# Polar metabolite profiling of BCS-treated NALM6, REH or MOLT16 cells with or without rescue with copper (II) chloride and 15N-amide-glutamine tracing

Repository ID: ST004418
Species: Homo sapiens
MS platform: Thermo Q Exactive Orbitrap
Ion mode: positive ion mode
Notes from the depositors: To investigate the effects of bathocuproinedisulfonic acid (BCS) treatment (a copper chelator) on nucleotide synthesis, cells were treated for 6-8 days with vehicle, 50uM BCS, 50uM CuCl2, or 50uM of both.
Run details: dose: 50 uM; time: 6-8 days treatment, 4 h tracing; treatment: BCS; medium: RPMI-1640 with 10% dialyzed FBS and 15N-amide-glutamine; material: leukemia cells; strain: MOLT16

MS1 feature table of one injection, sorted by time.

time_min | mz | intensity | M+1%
10.82 | 217.082 | 2.3e5 | -
10.82 | 147.077 | 2.1e5 | -
10.82 | 415.097 | 1.8e5 | -
10.82 | 289.055 | 1.6e5 | -
10.82 | 116.071 | 1.3e5 | -
10.82 | 201.088 | 1.2e5 | -
10.82 | 280.113 | 1.1e5 | -
10.82 | 439.118 | 9.6e4 | -
10.82 | 317.047 | 9.1e4 | -
10.82 | 343.075 | 8.3e4 | -
10.82 | 214.032 | 8.2e4 | -
10.84 | 338.118 | 9.9e5 | 10
10.84 | 430.108 | 9.4e5 | 16
10.84 | 447.067 | 6.9e5 | -
10.84 | 273.036 | 6.7e5 | -
10.84 | 230.027 | 6.6e5 | -
10.84 | 385.027 | 5.4e5 | -
10.84 | 285.071 | 4.9e5 | -
10.84 | 262.049 | 3.9e5 | -
10.84 | 517.130 | 3.9e5 | -
10.84 | 531.158 | 3.8e5 | -
10.84 | 449.103 | 3.3e5 | -
10.84 | 324.058 | 3.2e5 | -
10.84 | 306.081 | 3.2e5 | -
10.84 | 289.066 | 3.2e5 | -
10.84 | 118.079 | 3.1e5 | -
10.84 | 214.071 | 2.3e5 | -
10.84 | 474.099 | 2.1e5 | -
10.84 | 232.042 | 2.0e5 | -
10.84 | 448.063 | 1.9e5 | -
10.84 | 388.048 | 1.9e5 | -
10.84 | 447.135 | 1.9e5 | -
10.84 | 408.112 | 1.7e5 | -
10.84 | 250.055 | 1.6e5 | -
10.84 | 203.053 | 1.6e5 | -
10.84 | 466.131 | 1.5e5 | -
10.84 | 340.104 | 1.4e5 | -
10.84 | 386.080 | 1.3e5 | -
10.84 | 558.119 | 1.2e5 | -
10.84 | 454.118 | 1.1e5 | -
10.84 | 311.050 | 1.1e5 | -
10.84 | 150.998 | 1.1e5 | -
10.84 | 418.109 | 1.1e5 | -
10.84 | 164.085 | 1.0e5 | -
10.84 | 359.108 | 9.9e4 | -
10.84 | 375.089 | 9.6e4 | -
10.84 | 241.082 | 9.6e4 | -
10.84 | 128.144 | 9.2e4 | -
10.84 | 146.981 | 8.2e4 | -
10.86 | 367.097 | 1.0e6 | 15
10.86 | 360.054 | 3.4e5 | -
10.86 | 598.000 | 3.3e5 | 23
10.86 | 342.042 | 2.0e5 | -
10.86 | 279.081 | 1.9e5 | -
10.86 | 313.029 | 1.8e5 | -
10.86 | 716.120 | 1.5e5 | -
10.86 | 325.063 | 1.4e5 | -
10.86 | 346.075 | 1.3e5 | -
10.86 | 394.077 | 1.3e5 | -
10.86 | 391.035 | 1.2e5 | -
10.86 | 402.113 | 1.1e5 | -
10.86 | 472.130 | 9.6e4 | -
10.86 | 337.134 | 8.7e4 | -
10.86 | 312.092 | 8.7e4 | -
10.86 | 446.104 | 8.7e4 | -
10.86 | 294.129 | 8.6e4 | -
10.86 | 147.092 | 8.3e4 | -
10.89 | 489.085 | 9.3e5 | 23
10.89 | 318.092 | 7.6e5 | 14
10.89 | 362.069 | 5.7e5 | -
10.89 | 392.129 | 1.8e5 | -
10.89 | 205.082 | 1.6e5 | -
10.89 | 345.042 | 1.3e5 | -
10.89 | 277.054 | 1.0e5 | -
10.89 | 461.359 | 8.5e4 | -
10.91 | 318.081 | 4.7e5 | -
10.91 | 476.115 | 2.4e5 | -
10.91 | 376.134 | 2.1e5 | -
10.91 | 330.064 | 1.8e5 | -
10.91 | 136.112 | 1.5e5 | -
10.91 | 161.056 | 1.2e5 | -
10.91 | 281.037 | 1.1e5 | -
10.91 | 429.124 | 9.8e4 | -
10.94 | 389.079 | 6.5e5 | 12
10.94 | 484.130 | 4.3e5 | -
10.94 | 403.097 | 2.4e5 | -
10.94 | 288.082 | 2.3e5 | -
10.94 | 358.123 | 2.1e5 | -
10.94 | 315.081 | 1.4e5 | -
10.94 | 467.100 | 1.2e5 | -
10.94 | 158.165 | 1.1e5 | -
10.94 | 138.092 | 8.3e4 | -
10.96 | 465.146 | 9.5e4 | -
10.96 | 385.037 | 9.4e4 | -
10.99 | 376.097 | 2.6e5 | -
10.99 | 437.091 | 2.3e5 | -
10.99 | 333.092 | 2.1e5 | -
10.99 | 243.061 | 2.1e5 | -
10.99 | 183.040 | 1.3e5 | -
10.99 | 363.102 | 1.1e5 | -
